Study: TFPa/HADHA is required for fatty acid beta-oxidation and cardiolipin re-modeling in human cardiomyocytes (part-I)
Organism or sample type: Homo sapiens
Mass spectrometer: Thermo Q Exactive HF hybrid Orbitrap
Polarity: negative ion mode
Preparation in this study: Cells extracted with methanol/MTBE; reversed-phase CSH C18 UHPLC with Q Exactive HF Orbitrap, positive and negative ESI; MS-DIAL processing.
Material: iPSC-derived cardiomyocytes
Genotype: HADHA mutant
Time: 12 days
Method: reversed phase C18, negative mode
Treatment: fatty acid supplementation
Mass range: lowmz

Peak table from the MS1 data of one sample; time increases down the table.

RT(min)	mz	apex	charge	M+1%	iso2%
10.53	178.0614	1.5e5	-	-	-
10.54	123.0552	1.5e5	-	-	-
10.54	620.4642	1.5e5	-	-	-
10.54	212.0163	7.3e5	-	-	-
10.54	969.7696	3.3e5	1	80	54
10.54	943.7532	3.3e5	1	78	66
10.54	391.3186	2.2e5	-	-	-
10.54	171.1018	2.0e5	-	-	-
10.54	705.5532	1.9e5	-	-	-
10.54	934.7288	1.8e5	-	-	-
10.54	259.1187	1.7e5	-	-	-
10.54	979.7992	1.5e5	1	28	-
10.54	212.9281	1.3e5	-	-	-
10.54	352.2128	1.3e5	-	-	-
10.54	226.0541	1.3e5	-	-	-
10.54	117.9274	1.3e5	-	-	-
10.54	407.1917	1.2e5	-	-	-
10.54	240.1058	1.2e5	-	-	-
10.55	507.3751	5.0e5	-	-	-
10.55	114.9350	2.5e5	-	-	-
10.55	118.9683	1.3e5	-	-	-
10.56	832.6620	1.4e5	1	29	-
10.56	128.0341	1.3e5	-	-	-
10.57	345.1376	1.4e5	-	-	-
10.57	391.4290	1.2e5	-	-	-
10.58	158.9381	2.1e5	-	-	-
10.58	777.5933	1.9e5	-	-	-
10.58	391.3118	1.4e5	-	-	-
10.58	220.0197	1.3e5	-	-	-
10.58	821.6433	1.3e5	-	-	-
10.59	116.9273	1.2e6	-	-	-
10.59	243.9530	1.1e6	-	-	-
10.59	119.9458	7.3e5	-	-	-
10.59	132.0192	3.3e5	-	-	-
10.59	116.9196	3.0e5	-	-	-
10.59	121.9428	2.9e5	-	-	-
10.59	185.9105	2.4e5	-	-	-
10.59	144.0267	2.0e5	-	-	-
10.59	297.2435	1.7e5	-	-	-
10.59	279.2330	1.7e5	-	-	-
